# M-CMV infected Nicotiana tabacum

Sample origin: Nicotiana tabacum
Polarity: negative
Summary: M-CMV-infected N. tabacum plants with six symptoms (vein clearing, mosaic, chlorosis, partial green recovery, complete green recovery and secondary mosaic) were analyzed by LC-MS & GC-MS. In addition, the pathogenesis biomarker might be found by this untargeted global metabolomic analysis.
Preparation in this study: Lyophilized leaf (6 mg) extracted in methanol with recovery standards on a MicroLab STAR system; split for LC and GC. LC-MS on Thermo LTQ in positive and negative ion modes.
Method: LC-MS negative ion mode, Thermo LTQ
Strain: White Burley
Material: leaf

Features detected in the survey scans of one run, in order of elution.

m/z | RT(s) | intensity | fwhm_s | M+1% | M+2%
442.2 | 158 | 1.2e3 | 2 | - | -
553.2 | 158 | 8.5e2 | 3 | - | -
263.1 | 158 | 5.7e3 | 2 | - | -
830.3 | 158 | 1.3e3 | 5 | 49 | -
411.0 | 158 | 1.1e3 | 2 | - | -
458.4 | 158 | 8.9e2 | 2 | - | -
474.0 | 158 | 8.5e2 | 2 | - | -
527.1 | 158 | 8.3e2 | 6 | - | -
342.3 | 158 | 3.5e3 | 2 | 38 | -
351.3 | 158 | 1.9e3 | 2 | - | -
454.9 | 158 | 1.0e3 | 4 | - | -
265.2 | 158 | 8.8e2 | 3 | - | -
354.1 | 159 | 5.4e3 | 2 | - | -
769.1 | 159 | 1.3e3 | 4 | 63 | -
269.2 | 159 | 5.6e3 | 2 | 15 | -
859.3 | 159 | 2.3e3 | 3 | - | -
463.4 | 159 | 1.9e3 | 2 | 35 | -
160.2 | 159 | 1.8e3 | 3 | - | -
418.2 | 159 | 1.8e3 | 3 | - | -
395.1 | 159 | 1.7e3 | 2 | 22 | -
353.2 | 159 | 1.6e3 | 3 | - | -
523.2 | 159 | 1.4e3 | 3 | - | -
377.1 | 159 | 1.3e3 | 5 | - | -
435.3 | 159 | 1.3e3 | 3 | 37 | -
329.2 | 159 | 1.2e3 | 3 | - | -
789.2 | 159 | 1.2e3 | 4 | - | -
409.2 | 159 | 1.0e3 | 2 | - | -
309.2 | 159 | 9.5e2 | 3 | - | -
573.3 | 160 | 1.1e3 | 3 | 46 | -
526.3 | 160 | 1.0e3 | 7 | - | -
648.8 | 160 | 8.7e2 | 4 | - | -
340.2 | 160 | 1.6e3 | 2 | - | -
483.2 | 160 | 1.1e3 | 8 | - | -
365.2 | 161 | 5.9e3 | 2 | 22 | -
359.2 | 161 | 2.6e3 | 3 | 28 | -
467.3 | 161 | 2.0e3 | 3 | - | -
341.1 | 161 | 1.4e3 | 3 | - | -
461.3 | 161 | 1.1e3 | 2 | - | -
358.2 | 161 | 1.9e3 | 3 | - | -
453.2 | 161 | 1.8e3 | 2 | - | -
609.4 | 161 | 1.4e3 | 4 | - | -
313.1 | 161 | 1.1e3 | 6 | - | -
454.3 | 161 | 9.0e2 | 2 | - | -
662.7 | 161 | 8.5e2 | 4 | - | -
275.2 | 162 | 2.4e3 | 2 | - | -
437.1 | 162 | 1.9e3 | 2 | - | -
229.0 | 162 | 1.2e3 | 10 | - | -
385.3 | 162 | 1.1e3 | 2 | - | -
407.3 | 162 | 9.7e2 | 3 | - | -
465.3 | 162 | 9.4e2 | 6 | - | -
333.1 | 162 | 8.3e2 | 9 | - | -
269.2 | 162 | 4.1e3 | 2 | - | -
619.1 | 162 | 2.8e3 | 1 | 49 | 12
86.2 | 162 | 2.6e3 | 44 | - | -
235.1 | 162 | 2.4e3 | 2 | - | -
755.5 | 162 | 1.7e3 | 3 | 38 | -
357.1 | 162 | 1.5e3 | 2 | - | -
218.1 | 162 | 1.1e3 | 4 | - | -
305.0 | 163 | 2.2e3 | 2 | - | -
415.2 | 163 | 1.5e3 | 3 | - | -
271.2 | 163 | 1.5e3 | 2 | - | -
250.2 | 163 | 1.1e3 | 4 | - | -
586.5 | 163 | 9.2e2 | 2 | - | -
610.5 | 163 | 8.9e2 | 7 | - | -
481.2 | 164 | 7.1e3 | 7 | 31 | -
475.3 | 164 | 3.3e3 | 3 | 27 | -
460.4 | 164 | 1.3e3 | 3 | - | -
595.4 | 164 | 1.0e3 | 4 | - | -
345.2 | 164 | 9.5e2 | 4 | - | -
937.1 | 164 | 1.7e3 | 2 | - | -
316.2 | 164 | 1.5e3 | 2 | - | -
506.1 | 164 | 9.6e2 | 3 | - | -
317.4 | 164 | 8.8e2 | 5 | - | -
236.4 | 165 | 1.6e3 | 5 | - | -
443.3 | 165 | 9.1e2 | 10 | - | -
615.3 | 165 | 8.3e2 | 4 | - | -
175.1 | 165 | 4.2e3 | 2 | - | -
517.1 | 165 | 2.2e3 | 3 | - | -
250.4 | 165 | 1.7e3 | 16 | - | -
367.2 | 165 | 1.7e3 | 2 | - | -
341.1 | 165 | 1.2e3 | 4 | 37 | -
409.2 | 165 | 1.1e3 | 5 | - | -
516.4 | 165 | 1.0e3 | 3 | - | -
194.1 | 165 | 9.3e2 | 13 | - | -
471.1 | 166 | 3.8e3 | 3 | - | -
769.5 | 166 | 3.1e3 | 2 | - | -
351.3 | 166 | 1.8e3 | 2 | - | -
350.3 | 166 | 1.5e3 | 2 | - | -
535.4 | 166 | 1.4e3 | 4 | 50 | 30
427.1 | 166 | 9.4e2 | 2 | - | -
189.1 | 166 | 2.5e3 | 18 | - | -
470.8 | 166 | 2.2e3 | 6 | - | -
371.0 | 166 | 1.2e3 | 3 | - | -
682.5 | 166 | 1.1e3 | 3 | - | -
501.1 | 167 | 3.5e3 | 1 | 33 | 16
347.2 | 167 | 2.0e3 | 3 | 21 | -
202.2 | 167 | 1.3e3 | 4 | - | -
670.3 | 167 | 1.3e3 | 4 | 52 | -
705.7 | 167 | 8.8e2 | 2 | - | -
744.7 | 167 | 8.8e2 | 1 | - | -
